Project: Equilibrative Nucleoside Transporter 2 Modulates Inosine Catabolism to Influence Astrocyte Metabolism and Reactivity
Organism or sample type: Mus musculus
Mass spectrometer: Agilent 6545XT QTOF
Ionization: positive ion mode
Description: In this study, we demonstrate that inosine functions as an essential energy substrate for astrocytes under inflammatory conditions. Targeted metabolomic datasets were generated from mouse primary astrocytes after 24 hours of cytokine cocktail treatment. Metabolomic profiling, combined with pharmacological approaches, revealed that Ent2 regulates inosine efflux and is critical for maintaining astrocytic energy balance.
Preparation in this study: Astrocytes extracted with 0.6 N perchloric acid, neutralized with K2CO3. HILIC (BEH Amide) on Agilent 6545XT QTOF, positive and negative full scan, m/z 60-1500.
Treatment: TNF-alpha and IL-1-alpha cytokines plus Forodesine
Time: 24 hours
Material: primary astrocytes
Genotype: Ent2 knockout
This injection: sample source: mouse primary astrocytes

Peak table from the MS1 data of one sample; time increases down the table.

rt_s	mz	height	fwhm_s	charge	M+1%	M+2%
773	169.133	2.8e2	9	-	-	-
774	91.054	4.9e2	102	-	-	-
774	108.044	3.7e2	15	-	-	-
775	111.044	3.7e2	30	-	-	-
775	239.211	3.6e2	14	-	-	-
775	156.139	9.7e2	78	-	-	-
778	79.054	4.3e2	54	-	-	-
778	193.121	3.1e2	9	-	-	-
778	136.062	5.1e2	111	-	-	-
778	447.343	2.7e2	11	-	-	-
779	107.086	4.4e2	65	-	-	-
779	250.891	3.7e2	12	-	-	-
779	139.094	3.4e2	33	-	-	-
780	181.123	4.4e2	22	-	-	-
780	196.169	1.4e3	89	-	-	-
781	124.076	5.4e2	12	-	-	-
782	125.071	4.6e2	114	-	-	-
783	113.060	6.6e2	139	-	-	-
784	85.065	3.8e2	39	-	-	-
785	110.096	4.2e2	36	-	-	-
785	179.106	3.5e2	5	-	-	-
785	55.054	4.8e2	32	-	-	-
785	119.086	4.2e2	12	-	-	-
785	393.286	4.2e2	124	-	-	-
786	128.070	4.0e2	8	-	-	-
786	141.091	3.7e2	18	-	-	-
786	155.108	2.6e2	4	-	-	-
786	195.122	2.5e2	4	-	-	-
786	127.074	5.4e2	134	-	-	-
786	237.195	5.1e2	99	-	-	-
787	74.096	3.9e2	13	-	-	-
787	211.133	3.7e2	5	-	-	-
787	449.357	3.0e2	4	-	-	-
788	105.954	3.6e2	17	-	-	-
788	97.065	1.4e3	128	-	-	-
788	437.301	2.8e2	6	-	-	-
789	195.138	4.5e2	126	-	-	-
789	109.064	4.2e2	2	-	-	-
789	413.264	2.7e2	11	-	-	-
791	83.050	3.9e2	17	-	-	-
791	288.288	4.3e2	44	-	-	-
791	179.106	2.8e2	3	-	-	-
792	81.070	7.3e2	95	-	-	-
792	157.169	3.7e2	14	-	-	-
792	425.362	3.4e2	22	-	-	-
792	123.055	3.2e2	7	-	-	-
792	239.212	3.0e2	12	-	-	-
792	198.196	2.9e2	6	-	-	-
792	222.113	2.6e2	5	-	-	-
793	75.092	2.8e2	3	-	-	-
794	108.044	2.8e2	6	-	-	-
794	437.302	3.0e2	5	-	-	-
795	152.070	4.2e2	83	-	-	-
796	193.120	3.1e2	3	-	-	-
796	157.086	2.9e2	6	-	-	-
796	169.133	2.9e2	4	-	-	-
796	345.130	2.9e2	3	-	-	-
797	214.179	4.0e2	39	-	-	-
797	202.105	3.0e2	3	-	-	-
797	413.264	2.4e2	4	-	-	-
797	109.064	4.9e2	5	-	-	-
797	253.227	4.7e2	70	-	-	-
797	118.122	3.4e2	8	-	-	-
797	162.898	3.2e2	5	-	-	-
798	157.169	3.6e2	7	-	-	-
798	181.123	3.1e2	4	-	-	-
799	155.069	4.2e2	87	-	-	-
799	108.044	3.3e2	2	-	-	-
800	74.096	3.9e2	6	-	-	-
800	111.044	3.4e2	12	-	-	-
800	112.076	3.0e2	14	-	-	-
800	85.065	3.9e2	11	-	-	-
800	195.122	2.5e2	3	-	-	-
801	96.081	3.4e2	11	-	-	-
802	265.003	3.1e2	10	-	-	-
803	202.105	3.8e2	8	-	-	-
803	447.344	2.5e2	7	-	-	-
804	142.122	3.8e2	7	-	-	-
804	155.107	3.6e2	13	-	-	-
804	124.086	4.3e2	139	-	-	-
805	124.076	4.8e2	4	-	-	-
805	123.116	3.9e2	11	-	-	-
805	141.090	3.6e2	5	-	-	-
805	109.064	4.5e2	24	-	-	-
805	463.317	3.3e2	8	-	-	-
805	75.092	2.8e2	4	-	-	-
806	413.264	2.6e2	3	-	-	-
806	157.086	3.9e2	5	-	-	-
807	96.080	3.6e2	11	-	-	-
808	117.110	6.1e2	74	-	-	-
808	118.122	3.4e2	4	-	-	-
808	105.954	3.3e2	22	-	-	-
808	449.358	2.9e2	5	-	-	-
810	211.133	2.5e2	5	-	-	-
810	239.212	2.9e2	7	-	-	-
811	181.123	3.0e2	4	-	-	-
811	198.196	2.9e2	7	-	-	-
812	142.122	3.2e2	4	-	-	-
812	111.044	3.2e2	4	-	-	-
812	157.086	3.2e2	3	-	-	-
